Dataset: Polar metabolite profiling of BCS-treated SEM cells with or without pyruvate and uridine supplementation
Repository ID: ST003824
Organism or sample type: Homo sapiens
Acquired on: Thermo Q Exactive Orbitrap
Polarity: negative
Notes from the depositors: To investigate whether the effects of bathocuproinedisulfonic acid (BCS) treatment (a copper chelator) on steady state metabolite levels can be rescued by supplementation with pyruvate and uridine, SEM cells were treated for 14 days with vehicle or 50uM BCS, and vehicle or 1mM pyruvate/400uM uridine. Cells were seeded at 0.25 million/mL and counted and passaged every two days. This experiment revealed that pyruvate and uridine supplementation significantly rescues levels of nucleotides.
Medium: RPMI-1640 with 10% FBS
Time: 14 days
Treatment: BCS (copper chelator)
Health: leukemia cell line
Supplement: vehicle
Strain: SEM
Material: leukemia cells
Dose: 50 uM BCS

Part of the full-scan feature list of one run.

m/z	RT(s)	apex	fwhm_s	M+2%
91.022	920	1.8e6	33	-
91.022	956	2.0e6	17	-
91.022	984	1.9e6	14	-
91.022	996	2.0e6	16	-
94.981	998	2.0e6	75	-
91.022	1016	2.0e6	14	-
91.022	1046	2.2e6	47	-
94.981	1072	2.1e6	31	-
94.980	1080	1.9e6	6	-
162.960	1081	6.0e7	31	1
270.942	1081	3.0e6	28	-
310.935	1081	2.7e6	25	-
204.971	1081	2.7e6	31	-
206.950	1081	2.3e6	31	-
844.728	1081	2.1e6	19	-
228.932	1083	7.0e7	28	-
188.939	1083	3.7e7	31	-
122.967	1083	3.4e7	21	-
506.832	1083	1.5e7	22	-
268.924	1083	1.3e7	26	2
166.957	1083	1.2e7	32	-
632.795	1083	3.5e6	20	-
771.748	1083	2.8e6	21	-
791.744	1083	2.4e6	19	-
376.907	1083	2.4e6	23	-
184.968	1083	1.9e6	35	-
400.868	1084	4.9e7	23	-
334.896	1084	4.4e7	25	-
294.904	1084	4.4e7	25	-
440.860	1084	2.2e7	23	-
612.799	1084	1.3e7	21	-
546.824	1084	8.2e6	22	-
559.815	1084	3.2e6	21	-
685.779	1084	3.1e6	19	-
348.388	1084	1.4e6	22	-
347.886	1084	1.7e7	22	-
100.985	1084	1.1e7	35	-
718.764	1084	6.8e6	21	-
738.760	1084	3.5e6	19	-
312.914	1084	2.1e6	26	-
652.791	1084	2.0e6	21	13
416.899	1084	1.9e6	22	3
314.900	1084	1.5e6	21	-
453.850	1084	1.5e6	18	-
758.759	1084	1.4e6	21	-
824.729	1086	1.0e7	21	-
930.694	1086	4.9e6	19	-
229.935	1086	1.8e6	26	-
401.370	1086	1.5e6	19	-
367.882	1087	1.5e7	22	-
665.780	1087	3.7e6	20	-
579.811	1087	1.4e6	19	-
140.978	1088	2.4e6	35	-
94.980	1088	2.1e6	9	-
145.984	1088	1.7e6	31	-
122.967	1093	2.9e7	13	-
94.980	1093	2.0e6	4	-
310.878	1108	2.3e6	9	7
350.870	1108	1.6e6	9	-
244.906	1109	3.7e6	10	7
204.913	1109	4.8e6	12	7
178.934	1109	1.7e6	12	-
138.941	1112	2.7e6	17	7
260.880	1112	2.1e6	11	13
182.931	1112	1.5e6	15	-
220.887	1115	4.3e6	15	14
276.854	1117	1.6e6	15	22
116.959	1118	6.7e6	11	7
154.915	1120	1.4e6	20	-
95.986	1120	1.4e6	25	-
236.861	1121	4.4e6	17	-
160.949	1121	2.0e6	26	8
198.905	1121	1.6e6	19	14
72.970	1126	2.1e6	28	-
91.022	1139	1.9e6	11	-
91.022	1173	1.9e6	6	-
91.022	1184	1.9e6	9	-
